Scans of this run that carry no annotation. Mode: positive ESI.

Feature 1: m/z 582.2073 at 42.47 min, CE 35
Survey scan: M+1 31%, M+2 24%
223.2014 = 5
296.9666 = 2
355.0482 = 12
356.1965 = 2
370.9601 = 100
371.9941 = 12
518.9114 = 12

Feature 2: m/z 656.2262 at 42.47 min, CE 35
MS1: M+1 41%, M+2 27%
207.0945 = 9
223.1027 = 26
267.0586 = 14
281.0633 = 7
296.9086 = 6
355.0286 = 53
358.8923 = 4
370.9713 = 100
429.0444 = 8
444.3619 = 4
445.0216 = 36
592.3376 = 6
592.9936 = 9
638.3189 = 3

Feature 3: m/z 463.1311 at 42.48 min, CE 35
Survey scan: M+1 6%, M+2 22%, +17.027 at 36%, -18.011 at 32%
193.1276 = 28
194.1454 = 46
195.0328 = 20
206.9126 = 19
208.0817 = 18
209.0523 = 16
297.0201 = 8
398.7928 = 15
399.4807 = 14
416.9885 = 19
422.1191 = 14
427.1873 = 10
444.8866 = 100
448.0688 = 19

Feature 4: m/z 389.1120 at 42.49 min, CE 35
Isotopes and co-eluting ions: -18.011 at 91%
133.1355 = 4
135.0988 = 20
136.0351 = 11
137.1210 = 9
149.0564 = 12
166.8303 = 6
222.9792 = 4
281.0270 = 4
297.0336 = 100
325.2913 = 6
326.1929 = 5
343.1143 = 7
370.4080 = 7
371.2493 = 20

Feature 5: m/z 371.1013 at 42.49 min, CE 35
355.0713 = 100

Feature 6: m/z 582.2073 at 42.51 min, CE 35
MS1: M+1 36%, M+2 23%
207.1613 = 2
223.1246 = 4
355.0696 = 11
356.1213 = 2
370.9506 = 100
371.9760 = 14
444.9319 = 2
518.8072 = 11
519.7656 = 3

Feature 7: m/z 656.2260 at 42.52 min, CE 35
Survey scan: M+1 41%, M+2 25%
207.0326 = 13
223.0143 = 21
225.0473 = 3
266.9890 = 8
281.1576 = 4
297.0033 = 5
355.0994 = 60
370.9833 = 100
429.0645 = 13
444.9762 = 34
592.4742 = 15
593.1834 = 4
637.5034 = 2
638.3569 = 3

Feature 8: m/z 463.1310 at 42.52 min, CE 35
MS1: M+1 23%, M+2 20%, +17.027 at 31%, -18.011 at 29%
193.0927 = 37
194.2197 = 30
195.1291 = 17
207.0887 = 24
208.1537 = 26
297.1017 = 15
371.0572 = 17
381.4127 = 13
398.8319 = 17
399.4790 = 29
416.2412 = 15
422.2191 = 20
444.4964 = 54
445.2581 = 100

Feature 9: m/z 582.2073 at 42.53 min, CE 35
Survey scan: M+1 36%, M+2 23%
207.0908 = 3
223.0464 = 3
224.0884 = 3
297.9427 = 2
355.1749 = 8
356.1904 = 18
370.9985 = 54
372.0413 = 100
519.7856 = 20
536.6620 = 2
537.2970 = 4
565.4630 = 4

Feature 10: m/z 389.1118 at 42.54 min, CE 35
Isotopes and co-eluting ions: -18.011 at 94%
133.1116 = 5
135.0793 = 16
136.0694 = 11
137.0612 = 8
149.1124 = 15
151.1467 = 3
223.1752 = 8
281.0919 = 7
296.9452 = 100
324.7714 = 2
326.3450 = 3
343.1450 = 11
344.1873 = 4
370.9840 = 25

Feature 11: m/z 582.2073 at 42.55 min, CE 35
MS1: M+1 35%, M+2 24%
207.1275 = 2
223.0710 = 5
355.0613 = 10
370.9930 = 100
372.0219 = 14
518.7932 = 10

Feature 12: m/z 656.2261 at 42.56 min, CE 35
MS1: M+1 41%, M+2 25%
191.1648 = 3
207.1558 = 13
223.0495 = 28
266.9616 = 13
281.1273 = 7
296.9495 = 5
355.1110 = 63
370.9738 = 100
429.0538 = 10
444.9778 = 47
592.4401 = 16
593.0871 = 8
637.3610 = 6
638.1826 = 4

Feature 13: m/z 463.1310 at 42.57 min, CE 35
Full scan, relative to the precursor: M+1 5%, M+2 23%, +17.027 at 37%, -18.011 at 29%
193.1541 = 20
194.1721 = 33
195.0674 = 16
207.0519 = 32
208.1876 = 38
209.1148 = 19
297.1509 = 11
370.9716 = 14
399.2398 = 30
400.2228 = 9
417.1378 = 17
418.1448 = 8
421.7928 = 14
445.0855 = 100

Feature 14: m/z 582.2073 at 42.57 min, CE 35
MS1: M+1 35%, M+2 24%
223.0209 = 4
281.3312 = 3
355.2236 = 11
356.1880 = 16
370.4067 = 4
371.1432 = 60
372.0095 = 100
445.9458 = 2
503.9603 = 2
519.0196 = 3
519.8716 = 23
537.1041 = 5
565.2034 = 2

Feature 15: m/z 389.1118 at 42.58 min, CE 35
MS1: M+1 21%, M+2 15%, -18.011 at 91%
133.0438 = 4
135.0854 = 22
136.0912 = 16
137.1485 = 14
149.1842 = 13
152.1241 = 4
166.9352 = 8
223.1476 = 7
281.2784 = 5
296.9313 = 100
325.0544 = 10
343.1171 = 14
343.9063 = 5
371.1021 = 25

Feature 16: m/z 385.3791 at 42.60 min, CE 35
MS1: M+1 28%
324.3798 = 100

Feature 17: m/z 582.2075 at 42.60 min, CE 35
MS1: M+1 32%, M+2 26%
207.1153 = 3
223.1470 = 5
355.0540 = 17
370.9272 = 100
518.9125 = 10

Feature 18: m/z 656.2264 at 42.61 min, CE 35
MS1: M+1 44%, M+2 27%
191.0256 = 3
207.1886 = 10
223.0567 = 21
266.9832 = 9
281.1134 = 6
341.1129 = 4
355.1580 = 47
371.0823 = 100
388.7855 = 2
429.1131 = 6
444.8926 = 35
592.0847 = 4
592.6904 = 17
638.6487 = 3

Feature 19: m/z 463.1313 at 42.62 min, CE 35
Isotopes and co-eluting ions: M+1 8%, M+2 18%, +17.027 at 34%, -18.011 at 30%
193.0417 = 35
194.1102 = 18
195.1020 = 12
207.1265 = 25
208.0500 = 27
208.9855 = 20
308.2855 = 9
371.0020 = 18
399.4282 = 29
416.4407 = 12
417.2661 = 16
444.8696 = 100
445.8082 = 12
447.9803 = 11

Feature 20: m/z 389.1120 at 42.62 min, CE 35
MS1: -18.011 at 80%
133.1574 = 4
135.0393 = 24
136.1168 = 17
137.0967 = 11
149.0649 = 10
166.8239 = 8
223.1026 = 5
281.1828 = 7
297.0062 = 100
325.1665 = 12
326.2406 = 4
343.2121 = 11
370.4512 = 6
371.0846 = 20

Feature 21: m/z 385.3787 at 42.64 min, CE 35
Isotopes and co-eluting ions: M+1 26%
324.4017 = 100
325.3990 = 22

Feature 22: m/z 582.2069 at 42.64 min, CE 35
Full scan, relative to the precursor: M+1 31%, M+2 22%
207.1199 = 2
223.0352 = 4
355.1605 = 16
371.0711 = 100
445.0856 = 2
518.8595 = 10
535.9639 = 2

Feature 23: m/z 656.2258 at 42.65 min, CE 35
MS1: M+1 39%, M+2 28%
207.0762 = 11
223.1303 = 25
267.0587 = 14
281.1122 = 7
297.0069 = 5
340.9094 = 2
355.1040 = 54
371.0837 = 100
429.0646 = 9
444.3338 = 9
445.0573 = 32
592.6795 = 16
610.3988 = 2
637.4401 = 3

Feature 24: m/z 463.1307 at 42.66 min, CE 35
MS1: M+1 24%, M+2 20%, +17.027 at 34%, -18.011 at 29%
193.0941 = 28
193.9822 = 24
195.0029 = 19
209.1829 = 24
308.0454 = 10
323.2380 = 10
343.2137 = 13
371.1343 = 14
381.2626 = 14
399.1407 = 22
416.4401 = 10
417.2761 = 14
444.9228 = 100
445.8130 = 11

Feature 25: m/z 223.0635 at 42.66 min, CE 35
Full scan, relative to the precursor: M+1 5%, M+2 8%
207.0699 = 100
209.0365 = 9

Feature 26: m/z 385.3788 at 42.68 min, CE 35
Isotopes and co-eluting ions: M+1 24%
324.3819 = 100
325.4240 = 22

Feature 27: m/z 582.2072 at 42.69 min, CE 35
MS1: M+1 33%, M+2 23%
207.1312 = 2
223.1298 = 3
281.1155 = 3
355.0916 = 14
370.9653 = 100
444.8741 = 2
518.9424 = 12
536.0433 = 2

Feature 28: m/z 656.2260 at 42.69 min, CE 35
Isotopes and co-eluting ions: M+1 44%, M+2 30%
207.1584 = 11
223.1504 = 31
225.0133 = 5
240.7788 = 4
267.1429 = 15
281.0891 = 8
297.0328 = 9
355.1681 = 82
370.9017 = 100
388.6542 = 4
429.0380 = 16
444.8570 = 52
592.5930 = 18
637.4692 = 4

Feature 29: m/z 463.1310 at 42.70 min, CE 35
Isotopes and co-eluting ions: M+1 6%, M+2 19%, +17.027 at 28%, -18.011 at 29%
192.9908 = 25
194.1163 = 44
194.9712 = 19
207.1375 = 23
209.2148 = 11
297.0704 = 14
343.2974 = 12
371.1109 = 25
381.2018 = 12
382.2473 = 12
399.0246 = 36
417.0149 = 26
421.9940 = 12
444.8024 = 100

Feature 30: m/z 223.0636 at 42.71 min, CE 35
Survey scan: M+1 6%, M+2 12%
207.0248 = 100
209.1027 = 9

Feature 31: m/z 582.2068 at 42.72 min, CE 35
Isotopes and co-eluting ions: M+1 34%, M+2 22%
207.0995 = 2
223.1493 = 3
355.0770 = 11
370.9301 = 100
371.9606 = 12
518.7958 = 13

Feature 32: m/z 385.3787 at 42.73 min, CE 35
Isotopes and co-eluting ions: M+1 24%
324.3759 = 100

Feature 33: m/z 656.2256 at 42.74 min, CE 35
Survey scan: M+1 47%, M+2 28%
190.9876 = 5
207.0407 = 11
223.0939 = 21
267.0446 = 10
281.2626 = 3
297.0386 = 5
355.0708 = 58
371.0518 = 100
429.0842 = 10
444.8980 = 45
575.3230 = 2
591.5915 = 2
592.6578 = 18
610.6478 = 3

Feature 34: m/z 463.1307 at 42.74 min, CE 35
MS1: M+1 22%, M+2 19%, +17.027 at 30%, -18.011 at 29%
193.1198 = 29
194.0920 = 29
195.1254 = 25
207.1191 = 20
208.1567 = 38
209.2646 = 11
343.2477 = 11
381.2674 = 22
399.0597 = 27
400.2039 = 16
417.3096 = 20
427.1617 = 14
444.2427 = 13
445.0577 = 100

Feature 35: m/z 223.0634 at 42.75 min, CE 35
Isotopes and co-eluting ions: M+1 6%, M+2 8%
207.0848 = 100
209.0955 = 7

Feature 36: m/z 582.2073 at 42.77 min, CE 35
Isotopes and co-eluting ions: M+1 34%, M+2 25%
223.0845 = 4
355.1242 = 12
356.1661 = 3
370.9897 = 100
371.9653 = 12
518.8396 = 10
519.8760 = 2
536.3143 = 2

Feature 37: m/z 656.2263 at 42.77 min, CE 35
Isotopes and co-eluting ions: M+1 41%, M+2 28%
190.9882 = 3
207.1328 = 9
223.1652 = 25
267.1414 = 7
281.1810 = 3
296.9834 = 6
341.1207 = 3
355.1054 = 47
370.9546 = 100
429.0591 = 6
444.9415 = 33
592.4270 = 10
593.1804 = 9
637.5855 = 7

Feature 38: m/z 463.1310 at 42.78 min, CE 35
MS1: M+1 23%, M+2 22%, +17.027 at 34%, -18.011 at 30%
193.0645 = 60
194.1982 = 31
195.1505 = 30
207.0927 = 30
208.1764 = 43
209.1766 = 19
225.9898 = 15
371.1250 = 13
399.2121 = 20
400.0706 = 17
422.0255 = 14
444.8166 = 100
445.7828 = 22
447.9872 = 14

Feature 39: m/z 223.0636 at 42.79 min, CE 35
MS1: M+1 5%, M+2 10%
207.0878 = 100
209.0982 = 9

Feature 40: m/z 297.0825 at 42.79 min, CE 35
279.2971 = 3
281.0648 = 100

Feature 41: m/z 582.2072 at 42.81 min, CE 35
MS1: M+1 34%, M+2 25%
207.1152 = 2
223.0411 = 4
281.1178 = 3
355.0699 = 13
356.1931 = 2
370.9299 = 100
371.8958 = 13
444.8109 = 2
518.8626 = 9
519.7814 = 2

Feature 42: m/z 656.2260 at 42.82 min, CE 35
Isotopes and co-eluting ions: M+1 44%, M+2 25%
207.1741 = 9
223.1576 = 22
267.0897 = 13
281.1878 = 4
296.9685 = 5
341.1596 = 4
355.1704 = 71
370.9443 = 100
429.0009 = 10
444.8949 = 43
592.2072 = 14
592.9456 = 17
637.2569 = 4
638.3364 = 4

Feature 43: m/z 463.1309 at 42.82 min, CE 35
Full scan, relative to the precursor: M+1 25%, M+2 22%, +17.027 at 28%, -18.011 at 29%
193.0563 = 75
194.2226 = 70
195.1105 = 39
207.1922 = 47
208.1870 = 51
209.0740 = 53
210.0875 = 23
370.9809 = 42
381.2259 = 25
399.0334 = 53
400.1449 = 27
422.0170 = 22
444.4677 = 92
445.2616 = 100

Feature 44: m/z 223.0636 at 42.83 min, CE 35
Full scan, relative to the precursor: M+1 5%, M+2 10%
207.0824 = 100
209.0757 = 8

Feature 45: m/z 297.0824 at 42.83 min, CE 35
279.2177 = 3
281.0983 = 100
288.1703 = 2

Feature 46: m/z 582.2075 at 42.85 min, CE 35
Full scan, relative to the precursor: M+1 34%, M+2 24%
223.0748 = 5
355.0543 = 11
356.2482 = 3
370.9664 = 100
371.9607 = 14
518.9150 = 14

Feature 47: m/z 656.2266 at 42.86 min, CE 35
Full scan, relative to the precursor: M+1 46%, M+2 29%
190.9760 = 4
207.0489 = 13
223.1395 = 27
267.1177 = 14
281.1358 = 6
296.9016 = 5
355.1737 = 64
371.0536 = 100
389.1064 = 2
428.9143 = 11
444.9326 = 48
591.9958 = 6
592.8790 = 21
637.8071 = 3

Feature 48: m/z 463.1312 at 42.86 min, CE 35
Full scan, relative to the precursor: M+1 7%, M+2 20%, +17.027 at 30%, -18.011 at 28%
193.0999 = 35
194.1011 = 24
195.0241 = 15
207.1306 = 20
208.0951 = 37
209.1275 = 21
296.9580 = 11
371.1268 = 17
399.1760 = 19
417.0363 = 14
427.0100 = 11
428.9006 = 13
444.3550 = 17
444.9878 = 100

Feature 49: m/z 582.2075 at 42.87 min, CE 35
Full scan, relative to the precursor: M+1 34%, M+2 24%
355.0908 = 6
356.1141 = 15
370.9848 = 50
371.9792 = 100
519.2184 = 6
520.0262 = 11
536.8087 = 3
537.5426 = 4

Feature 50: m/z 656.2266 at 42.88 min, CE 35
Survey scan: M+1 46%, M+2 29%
207.2367 = 10
223.1487 = 17
267.1234 = 8
355.1416 = 45
356.1803 = 66
370.9489 = 68
372.0067 = 100
429.9274 = 13
444.9824 = 25
445.9981 = 58
593.2281 = 23
594.0012 = 14
616.0885 = 9
639.0595 = 9

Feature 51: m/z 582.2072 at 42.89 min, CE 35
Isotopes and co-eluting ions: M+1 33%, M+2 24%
207.0571 = 2
223.1067 = 3
281.0861 = 2
355.0565 = 14
356.1785 = 2
370.9645 = 100
372.0460 = 11
518.7854 = 12

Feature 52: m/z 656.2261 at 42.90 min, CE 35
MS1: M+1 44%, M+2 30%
207.1645 = 16
223.0588 = 20
267.0316 = 15
281.2384 = 7
296.8900 = 6
340.9941 = 7
355.0618 = 50
370.9694 = 100
388.4423 = 4
428.9694 = 8
444.8700 = 44
592.0547 = 5
592.9620 = 16
638.2241 = 4

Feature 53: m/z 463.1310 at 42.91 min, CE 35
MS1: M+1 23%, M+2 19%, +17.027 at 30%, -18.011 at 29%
193.0449 = 31
194.0852 = 30
194.9071 = 18
207.1680 = 33
208.2299 = 27
209.1834 = 13
371.0115 = 31
382.1837 = 12
399.1607 = 55
400.1676 = 14
422.0431 = 25
444.2942 = 21
444.9558 = 100
453.4029 = 15

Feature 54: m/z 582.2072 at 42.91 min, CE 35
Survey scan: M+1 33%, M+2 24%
219.2774 = 8
223.2334 = 5
281.2621 = 2
355.0369 = 8
356.1614 = 14
362.2394 = 2
371.0109 = 51
372.0471 = 100
519.2684 = 8
519.9924 = 8
536.9658 = 2

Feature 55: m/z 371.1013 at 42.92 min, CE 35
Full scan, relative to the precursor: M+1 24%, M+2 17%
324.3790 = 4
326.3779 = 4
355.1082 = 100

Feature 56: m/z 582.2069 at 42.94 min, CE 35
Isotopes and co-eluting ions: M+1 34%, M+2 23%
207.1929 = 2
223.1059 = 4
355.0510 = 12
356.1333 = 3
370.9759 = 100
371.9856 = 12
444.8430 = 2
518.8911 = 12

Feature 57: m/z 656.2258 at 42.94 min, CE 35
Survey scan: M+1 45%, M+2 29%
191.0686 = 3
207.1003 = 10
223.1634 = 25
267.0875 = 6
281.1383 = 6
296.9989 = 3
355.1432 = 54
370.9450 = 100
388.7702 = 4
429.0485 = 6
445.0861 = 39
592.7044 = 16
637.5147 = 4
638.4070 = 3

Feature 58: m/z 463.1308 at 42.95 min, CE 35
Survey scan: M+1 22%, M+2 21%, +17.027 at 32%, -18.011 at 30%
193.1507 = 19
194.1111 = 34
195.1968 = 21
207.2162 = 12
208.1870 = 28
209.1467 = 20
371.0148 = 9
381.2472 = 7
399.1784 = 22
417.1592 = 8
421.7209 = 7
422.3919 = 8
444.9052 = 100
454.0397 = 7

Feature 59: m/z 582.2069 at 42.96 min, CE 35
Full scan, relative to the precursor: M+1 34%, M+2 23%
223.1748 = 4
268.2404 = 3
355.1394 = 10
356.2335 = 16
365.2758 = 2
371.2133 = 73
372.0898 = 100
519.1514 = 7
519.8494 = 16
537.3295 = 7
541.8906 = 3
564.9196 = 4

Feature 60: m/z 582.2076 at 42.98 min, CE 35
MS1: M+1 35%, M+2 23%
223.1175 = 4
355.0405 = 13
356.0947 = 2
370.9814 = 100
372.0070 = 13
518.8447 = 11
536.2261 = 2

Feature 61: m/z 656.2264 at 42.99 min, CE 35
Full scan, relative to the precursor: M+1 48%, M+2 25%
191.1087 = 3
207.0022 = 12
223.0735 = 25
267.1210 = 12
281.0645 = 6
297.1280 = 5
355.0994 = 70
370.9658 = 100
388.8998 = 3
429.0385 = 9
444.8637 = 44
591.7984 = 5
592.7943 = 14
638.3080 = 4

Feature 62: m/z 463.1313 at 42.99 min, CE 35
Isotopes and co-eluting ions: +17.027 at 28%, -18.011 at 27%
193.0753 = 38
194.0993 = 38
195.0861 = 21
207.0734 = 30
208.1279 = 19
296.9663 = 17
399.0846 = 36
400.0927 = 13
416.8255 = 12
422.0617 = 20
427.3163 = 12
444.2820 = 13
444.9350 = 100
445.6996 = 12

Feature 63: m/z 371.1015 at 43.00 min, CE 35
326.3698 = 4
355.1312 = 100

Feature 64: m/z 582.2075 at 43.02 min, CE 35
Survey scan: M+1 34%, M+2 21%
223.1435 = 5
355.0530 = 12
370.9561 = 100
371.9770 = 13
518.8083 = 11
519.8499 = 2
536.4364 = 2

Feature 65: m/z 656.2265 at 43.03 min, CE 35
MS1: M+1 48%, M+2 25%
191.0163 = 6
207.0771 = 13
223.0495 = 21
267.1678 = 10
281.0571 = 5
296.9499 = 6
355.1588 = 54
371.0036 = 100
428.9930 = 10
444.9815 = 42
582.3329 = 3
592.6663 = 20
610.2575 = 4
637.5756 = 4

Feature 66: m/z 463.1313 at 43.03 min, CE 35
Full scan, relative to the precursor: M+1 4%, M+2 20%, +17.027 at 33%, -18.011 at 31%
193.1207 = 76
194.1476 = 87
195.0232 = 46
207.0230 = 67
208.0670 = 69
209.1227 = 40
381.4495 = 27
399.0362 = 47
400.3785 = 34
417.0209 = 50
422.2859 = 63
427.2068 = 27
444.3515 = 50
445.1149 = 100

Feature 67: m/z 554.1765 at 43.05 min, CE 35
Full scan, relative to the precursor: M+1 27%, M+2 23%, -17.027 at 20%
297.2346 = 6
327.1784 = 14
355.2438 = 11
371.1469 = 100
398.3947 = 9
473.3156 = 18
491.1769 = 7
507.9641 = 14
509.0750 = 16
518.1425 = 28
526.2149 = 6
534.5851 = 16
535.8051 = 51
536.6000 = 39

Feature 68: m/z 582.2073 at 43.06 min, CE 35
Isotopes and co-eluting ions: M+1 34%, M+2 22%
207.1714 = 2
223.0651 = 4
355.0579 = 12
356.1401 = 2
370.9495 = 100
372.0782 = 15
444.8503 = 2
518.4474 = 3
519.0524 = 13

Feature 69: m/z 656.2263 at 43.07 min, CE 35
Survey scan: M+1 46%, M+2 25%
191.0586 = 3
207.1034 = 10
223.1180 = 29
267.1349 = 10
281.1391 = 6
297.0564 = 5
355.0391 = 70
371.0527 = 100
429.1542 = 9
444.9357 = 50
575.2449 = 3
591.9688 = 3
592.8403 = 18
638.3373 = 5

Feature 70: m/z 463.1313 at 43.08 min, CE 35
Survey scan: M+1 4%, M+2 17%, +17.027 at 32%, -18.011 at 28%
193.1526 = 31
194.1297 = 34
195.1282 = 32
207.0717 = 35
208.2638 = 33
209.1957 = 20
381.4511 = 20
399.2986 = 35
400.1830 = 17
417.2234 = 28
422.1729 = 37
427.1897 = 41
444.4957 = 22
445.1861 = 100

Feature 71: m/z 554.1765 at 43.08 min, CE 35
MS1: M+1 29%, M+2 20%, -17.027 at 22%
327.2985 = 7
335.3255 = 6
371.0465 = 100
426.1878 = 6
445.1191 = 8
473.1298 = 12
491.4234 = 13
509.0694 = 12
516.2704 = 8
518.2393 = 24
519.0868 = 6
535.2446 = 20
536.2941 = 54
537.1158 = 8

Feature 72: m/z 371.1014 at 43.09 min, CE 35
355.1031 = 100

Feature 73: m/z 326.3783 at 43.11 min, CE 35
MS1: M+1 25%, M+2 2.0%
129.1383 = 5
136.9073 = 5
157.1123 = 6
227.2557 = 5
247.3021 = 9
267.2889 = 6
281.1477 = 7
284.9797 = 5
285.8801 = 11
289.2512 = 7
291.2138 = 5
306.6701 = 14
309.3356 = 100
317.2275 = 7

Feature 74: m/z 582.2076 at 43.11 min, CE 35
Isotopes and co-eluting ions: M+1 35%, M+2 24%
207.2020 = 2
223.1866 = 4
281.0941 = 3
355.1859 = 14
370.9481 = 100
518.8131 = 11
536.3076 = 3

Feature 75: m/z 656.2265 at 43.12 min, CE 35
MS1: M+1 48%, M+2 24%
191.0449 = 5
207.1396 = 12
223.1814 = 22
267.0663 = 15
281.0833 = 6
284.8549 = 2
296.9610 = 6
355.1182 = 59
371.0881 = 100
429.0932 = 6
444.8652 = 39
591.8363 = 3
592.7446 = 17
637.2010 = 3

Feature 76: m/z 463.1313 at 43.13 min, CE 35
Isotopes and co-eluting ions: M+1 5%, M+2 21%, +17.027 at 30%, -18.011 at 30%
193.0765 = 36
194.1887 = 32
195.0853 = 20
207.1867 = 33
208.1207 = 30
209.1188 = 24
371.0813 = 21
381.1266 = 12
398.7909 = 14
417.0858 = 15
422.2672 = 21
427.3483 = 33
444.5046 = 42
445.1782 = 100

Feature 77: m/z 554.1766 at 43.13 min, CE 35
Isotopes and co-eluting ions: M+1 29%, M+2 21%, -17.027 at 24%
299.7118 = 6
355.3666 = 8
370.8975 = 100
457.7826 = 10
465.2607 = 11
480.2289 = 9
491.2803 = 16
508.2135 = 14
509.2738 = 9
518.2751 = 12
519.0397 = 14
535.8064 = 46
536.5367 = 41
537.3527 = 8

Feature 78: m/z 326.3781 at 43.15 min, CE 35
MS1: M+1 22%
184.2254 = 4
186.2310 = 100
249.1980 = 4
285.0745 = 2
285.9257 = 4
307.2016 = 10
309.3022 = 31

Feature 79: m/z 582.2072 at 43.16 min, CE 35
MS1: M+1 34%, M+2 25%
207.1448 = 3
223.1453 = 6
281.1772 = 3
355.1043 = 19
370.9316 = 100
518.8768 = 11

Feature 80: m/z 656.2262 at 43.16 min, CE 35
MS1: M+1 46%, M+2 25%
191.0848 = 5
207.0869 = 14
223.0928 = 26
224.7818 = 3
267.1736 = 16
281.1032 = 5
296.7882 = 7
355.1387 = 49
371.0183 = 100
428.9738 = 13
444.3931 = 7
445.0065 = 45
592.6465 = 19
637.4126 = 4

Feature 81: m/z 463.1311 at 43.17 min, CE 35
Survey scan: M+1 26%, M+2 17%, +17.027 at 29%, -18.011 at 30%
193.1668 = 35
194.1099 = 40
195.0350 = 21
208.1187 = 25
209.1848 = 16
210.2022 = 15
399.0769 = 34
400.1697 = 17
416.9371 = 17
421.6662 = 14
427.0090 = 20
444.3855 = 45
445.0790 = 100
453.8147 = 12

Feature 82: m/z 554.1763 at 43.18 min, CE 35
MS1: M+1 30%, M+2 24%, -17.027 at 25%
307.1682 = 9
370.3166 = 10
370.9777 = 100
473.4238 = 13
490.6888 = 12
491.4312 = 10
499.1719 = 9
508.0154 = 16
509.1470 = 9
517.9706 = 13
518.8203 = 56
531.1777 = 13
535.7365 = 71
536.5848 = 45

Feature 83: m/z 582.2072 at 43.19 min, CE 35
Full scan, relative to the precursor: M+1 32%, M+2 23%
223.1395 = 5
355.0613 = 10
356.1258 = 3
371.0085 = 100
372.1161 = 13
518.7963 = 11

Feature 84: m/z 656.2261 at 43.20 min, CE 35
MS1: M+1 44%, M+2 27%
191.1126 = 3
207.1828 = 13
223.1186 = 22
267.1540 = 10
281.1172 = 6
296.9349 = 9
355.1245 = 58
370.9957 = 100
429.0921 = 10
445.0196 = 36
592.6470 = 19
609.4626 = 3
637.5104 = 4
638.3917 = 3

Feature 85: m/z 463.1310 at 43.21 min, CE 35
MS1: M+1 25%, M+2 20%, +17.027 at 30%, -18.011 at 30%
193.0992 = 30
194.0820 = 24
195.0918 = 19
207.1042 = 28
208.1846 = 20
209.1682 = 14
343.2086 = 11
371.0131 = 25
381.8847 = 9
399.1807 = 25
422.1512 = 12
427.1193 = 25
444.8831 = 100
445.8125 = 7

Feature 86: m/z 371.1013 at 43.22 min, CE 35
325.3143 = 11
326.3738 = 3
355.0724 = 100

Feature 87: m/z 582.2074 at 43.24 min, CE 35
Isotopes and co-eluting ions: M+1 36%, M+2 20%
223.0901 = 4
355.1441 = 11
371.0344 = 100
372.0400 = 13
518.7519 = 11

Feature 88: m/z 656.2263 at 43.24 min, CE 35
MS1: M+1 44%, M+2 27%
207.0955 = 8
223.0529 = 16
267.1386 = 13
281.1339 = 4
296.8556 = 4
355.1391 = 51
371.0174 = 100
388.7385 = 4
429.0356 = 9
444.3992 = 5
445.0387 = 36
592.5798 = 13
609.2802 = 3
637.4321 = 4

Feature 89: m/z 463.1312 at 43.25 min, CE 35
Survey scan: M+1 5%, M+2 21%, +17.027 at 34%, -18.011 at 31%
193.0468 = 35
194.0856 = 43
195.1278 = 20
207.0226 = 20
208.1050 = 23
209.2030 = 28
209.9433 = 14
297.0648 = 16
381.2929 = 19
399.3045 = 30
400.2057 = 12
417.1182 = 22
444.3690 = 22
445.0773 = 100

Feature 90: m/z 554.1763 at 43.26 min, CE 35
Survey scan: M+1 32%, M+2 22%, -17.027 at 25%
301.3198 = 8
327.2534 = 8
355.1619 = 12
371.1462 = 100
396.2003 = 7
473.2606 = 15
489.8156 = 10
509.3444 = 31
516.0717 = 10
518.2678 = 35
519.0171 = 43
535.2672 = 33
536.2496 = 79
537.4173 = 27

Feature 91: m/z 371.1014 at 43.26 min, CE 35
325.3439 = 7
355.0675 = 100

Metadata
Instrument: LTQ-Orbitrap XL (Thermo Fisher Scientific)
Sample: blank injection
Data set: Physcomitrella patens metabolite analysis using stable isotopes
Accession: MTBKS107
